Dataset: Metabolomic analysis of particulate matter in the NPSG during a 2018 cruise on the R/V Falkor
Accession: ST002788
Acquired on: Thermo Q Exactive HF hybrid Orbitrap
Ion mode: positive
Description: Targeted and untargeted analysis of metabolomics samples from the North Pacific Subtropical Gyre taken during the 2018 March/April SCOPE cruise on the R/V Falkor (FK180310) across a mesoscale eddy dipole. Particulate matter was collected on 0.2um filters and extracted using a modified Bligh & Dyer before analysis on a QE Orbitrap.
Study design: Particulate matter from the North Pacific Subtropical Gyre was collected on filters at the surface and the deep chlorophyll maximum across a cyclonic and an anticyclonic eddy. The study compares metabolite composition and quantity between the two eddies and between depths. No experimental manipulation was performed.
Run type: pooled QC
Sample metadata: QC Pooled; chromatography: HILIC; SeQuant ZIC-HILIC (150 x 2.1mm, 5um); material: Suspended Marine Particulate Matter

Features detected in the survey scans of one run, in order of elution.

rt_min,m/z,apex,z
7.17,152.082,7.0e4,-
7.17,299.185,6.1e4,-
7.17,200.128,5.7e4,-
7.17,173.117,5.3e4,-
7.18,313.001,1.3e5,-
7.18,194.085,9.5e4,-
7.18,237.987,7.4e4,-
7.20,151.076,1.1e5,-
7.20,153.102,6.9e4,-
7.20,159.117,5.9e4,-
7.20,230.175,5.7e4,-
7.20,247.166,5.7e4,-
7.20,139.086,5.5e4,-
7.20,152.047,5.5e4,-
7.20,369.190,5.1e4,-
7.20,167.118,4.9e4,-
7.20,126.078,4.4e4,-
7.21,313.996,6.4e4,-
7.24,213.112,1.5e5,-
7.24,217.107,1.1e5,-
7.24,268.155,7.3e4,-
7.24,142.086,6.4e4,-
7.29,172.181,5.0e4,-
7.32,175.112,6.3e4,-
7.32,232.118,5.0e4,-
7.32,126.092,4.9e4,-
7.32,140.143,4.9e4,-
7.33,178.108,1.4e5,-
7.33,167.068,8.1e4,-
7.33,404.228,4.9e4,-
7.33,284.149,4.4e4,-
7.35,327.142,6.5e4,-
7.35,257.102,5.2e4,-
7.36,181.127,1.6e5,-
7.36,223.064,7.8e4,-
7.36,343.174,6.3e4,-
7.36,84.045,5.8e4,-
7.36,325.164,5.6e4,-
7.36,188.092,5.1e4,-
7.36,149.082,4.5e4,-
7.36,336.326,4.4e4,-
7.38,259.118,7.5e4,-
7.38,295.190,6.6e4,-
7.38,147.081,5.7e4,-
7.39,271.190,6.3e4,-
7.39,243.159,5.2e4,-
7.41,105.043,5.9e4,-
7.42,158.118,2.0e5,-
7.42,285.905,8.6e4,-
7.42,224.949,6.6e4,-
7.42,191.107,6.4e4,-
7.42,244.118,6.3e4,-
7.42,167.143,5.8e4,-
7.42,112.040,5.0e4,-
7.44,194.118,2.4e5,-
7.44,77.110,2.0e5,-
7.44,102.067,1.9e5,-
7.44,172.116,9.7e4,-
7.44,226.946,8.3e4,-
7.44,117.103,7.8e4,-
7.44,341.158,7.6e4,-
7.44,253.105,7.6e4,-
7.44,373.095,7.0e4,-
7.44,283.283,6.5e4,-
7.44,203.092,5.9e4,-
7.44,185.154,5.7e4,-
7.44,200.092,5.3e4,-
7.44,126.092,5.2e4,-
7.44,124.112,5.1e4,-
7.44,111.067,5.0e4,-
7.46,176.128,2.0e5,-
7.46,207.068,1.0e5,-
7.46,281.909,6.8e4,-
7.47,243.958,1.5e5,-
7.47,344.207,6.7e4,-
7.47,366.051,6.7e4,-
7.47,448.254,5.2e4,-
7.49,117.074,1.2e5,-
7.49,159.117,5.0e4,-
7.50,241.960,1.8e5,-
7.50,244.944,7.1e4,-
7.50,165.064,6.7e4,-
7.50,283.973,6.4e4,-
7.50,240.123,5.9e4,-
7.52,288.862,7.2e4,-
7.52,202.932,7.2e4,-
7.52,200.934,6.3e4,-
7.52,140.071,6.1e4,-
7.52,434.275,5.0e4,-
7.52,290.269,5.0e4,-
7.52,97.040,4.9e4,-
7.52,230.175,4.7e4,-
7.53,246.097,1.1e5,-
7.53,168.044,8.6e4,-
7.53,225.079,7.3e4,-
7.53,289.165,5.2e4,-
7.53,200.128,5.0e4,-
7.55,100.025,2.5e5,-
7.55,146.081,2.0e5,-
7.55,229.978,1.7e5,-
7.55,204.965,1.0e5,-
7.55,202.967,9.6e4,-
7.55,84.012,8.6e4,-
7.55,218.102,5.5e4,-
7.56,225.021,1.5e5,-
7.56,226.983,1.4e5,-
7.56,283.907,1.3e5,-
7.56,285.971,7.6e4,-
7.56,207.138,7.2e4,-
7.56,357.191,5.5e4,-
7.56,259.154,5.4e4,-
7.56,391.285,5.1e4,-
7.56,319.195,5.1e4,-
7.56,402.249,5.1e4,-
7.56,167.118,4.9e4,-
7.58,127.112,4.6e4,-
7.61,83.015,8.1e4,-
7.61,281.175,4.7e4,-
7.64,278.212,5.5e4,-
7.64,103.956,5.0e4,-
7.65,165.051,1.5e5,-
7.65,242.947,6.2e4,-
7.65,173.081,5.5e4,-
7.65,313.144,4.6e4,-
7.65,200.092,4.4e4,-
7.67,220.118,6.5e4,-
7.67,88.040,6.4e4,-
7.68,140.004,5.4e4,-
7.68,143.011,5.1e4,-
7.68,198.113,4.4e4,-
7.70,98.061,9.4e4,-
7.70,179.054,6.7e4,-
7.70,295.190,5.8e4,-
7.70,175.112,5.3e4,-
7.71,199.042,1.7e5,-
7.71,126.041,9.6e4,-
7.71,124.038,9.5e4,-
7.71,142.054,8.5e4,-
7.71,177.058,8.4e4,-
7.71,111.067,5.1e4,-
7.71,230.175,4.5e4,-
7.71,96.045,4.3e4,-
7.73,239.022,9.2e4,-
7.73,269.011,8.2e4,-
7.74,182.024,6.8e4,-
7.74,404.228,6.0e4,-
7.74,257.102,4.5e4,-
7.76,183.029,2.4e5,-
7.76,140.021,9.5e4,-
7.76,313.996,5.8e4,-
7.76,190.144,5.7e4,-
7.76,432.260,5.4e4,-
7.76,388.233,4.9e4,-
7.76,218.103,4.8e4,-
7.77,73.077,9.8e4,-
7.77,102.067,8.1e4,-
7.77,105.044,6.5e4,-
7.77,152.074,5.8e4,-
7.77,120.973,5.5e4,-
7.77,341.158,4.9e4,-
7.77,200.128,4.6e4,-
7.79,207.073,5.2e4,-
7.80,161.063,1.5e5,-
7.80,112.040,6.3e4,-
7.80,300.181,5.6e4,-
7.80,274.129,5.1e4,-
7.80,243.159,4.9e4,-
7.80,147.081,4.7e4,-
7.83,182.078,1.4e5,-
7.83,172.133,7.5e4,-
7.83,180.999,6.7e4,-
7.83,176.092,6.4e4,-
7.83,268.154,5.8e4,-
7.83,152.047,5.6e4,-
7.83,157.029,5.5e4,-
7.83,313.143,4.6e4,-
7.85,285.030,6.3e4,-
7.85,130.050,5.9e4,-
7.85,139.087,5.2e4,-
7.85,331.175,4.9e4,-
7.88,391.284,5.1e4,-
7.88,101.080,4.7e4,-
7.88,259.118,4.3e4,-
7.89,223.977,2.3e5,-
7.89,144.085,6.3e4,-
7.89,167.143,5.4e4,-
7.89,336.326,4.8e4,-
7.89,112.087,4.5e4,-
7.91,240.023,1.3e5,-
7.91,214.975,8.2e4,-
7.91,242.021,7.9e4,-
7.91,201.039,6.3e4,-
7.91,148.097,6.0e4,-
7.91,283.283,5.0e4,-
7.93,95.049,8.7e4,-
7.93,139.972,6.3e4,-
7.93,222.149,5.6e4,-
7.93,404.228,5.1e4,-
7.93,127.050,5.0e4,-
7.93,240.123,5.0e4,-
